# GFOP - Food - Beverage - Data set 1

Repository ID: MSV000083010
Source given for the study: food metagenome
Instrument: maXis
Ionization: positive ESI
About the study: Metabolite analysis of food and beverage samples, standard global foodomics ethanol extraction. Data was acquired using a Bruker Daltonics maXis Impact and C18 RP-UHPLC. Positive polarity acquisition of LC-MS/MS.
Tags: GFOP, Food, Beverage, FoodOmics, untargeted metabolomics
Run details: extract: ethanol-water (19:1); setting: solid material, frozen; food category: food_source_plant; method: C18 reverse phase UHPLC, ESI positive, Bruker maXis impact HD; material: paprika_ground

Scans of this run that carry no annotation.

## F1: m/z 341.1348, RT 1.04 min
strong (>30%): 207.0770
medium (5-30%): 163.0887 189.0673 191.0813 208.0798 323.1248 339.1565
weak (<5%): 116.0701 128.0688 161.0722 161.1056 178.0886 179.0832 182.0793 206.0774 222.1150 229.1516 321.1447

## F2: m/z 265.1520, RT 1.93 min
strong (>30%): 145.0283 177.0547
medium (5-30%): 117.0333 146.0316 149.0598 178.0582
weak (<5%): 89.0382 118.0369 134.0358

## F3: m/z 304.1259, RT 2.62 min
strong (>30%): 178.0854 195.0920
medium (5-30%): 127.0376 137.0616 138.0543 148.0765 150.0931 160.0750 162.0905 164.1033 176.0713 180.0993 190.0503 194.1173 212.1279 258.1354 285.1211 302.1472

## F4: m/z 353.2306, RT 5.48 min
strong (>30%): 353.2306
medium (5-30%): 91.0538 105.0692 107.0856 109.0997 119.0850 121.0997 131.0840 133.1021 135.1189 145.1018 147.1146 157.1023 159.1163 163.1132 181.1223 207.0633 351.2141

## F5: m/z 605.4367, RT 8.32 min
strong (>30%): 605.4395
weak (<5%): 175.1496 602.3768 602.4494 603.3528 603.4207

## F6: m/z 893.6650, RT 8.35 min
strong (>30%): 893.6697
medium (5-30%): 891.6545
weak (<5%): 625.4636 890.5312 891.5222

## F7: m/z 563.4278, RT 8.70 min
strong (>30%): 563.4283
medium (5-30%): 560.4087
weak (<5%): 282.2807 467.3701 561.4146

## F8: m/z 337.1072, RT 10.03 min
strong (>30%): 69.0718 83.0831 88.0763 95.0890 114.0927 121.1047 156.1393 303.3023

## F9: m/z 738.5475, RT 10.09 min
strong (>30%): 738.5496
weak (<5%): 736.5338

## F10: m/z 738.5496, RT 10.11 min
strong (>30%): 738.5486
weak (<5%): 484.3307 735.4560 736.5327

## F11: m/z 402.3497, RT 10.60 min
strong (>30%): 137.0595 138.0668 177.0916 402.3503
medium (5-30%): 115.9626 136.0509 149.0598 149.0985 150.0671 151.0754 163.0746 178.0938 203.0536 399.3028

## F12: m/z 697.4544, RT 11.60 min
strong (>30%): 639.4950 640.4984
medium (5-30%): 80.9475 82.9445 641.5054

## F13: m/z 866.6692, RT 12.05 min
strong (>30%): 866.6683
weak (<5%): 641.5125 863.4925 864.4839

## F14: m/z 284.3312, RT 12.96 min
strong (>30%): 284.3304
medium (5-30%): 115.9680 116.9708 133.9758 135.0452 171.0484 201.0545 202.0611 210.8822 228.8912 230.8740 233.8927 238.8812 256.8914
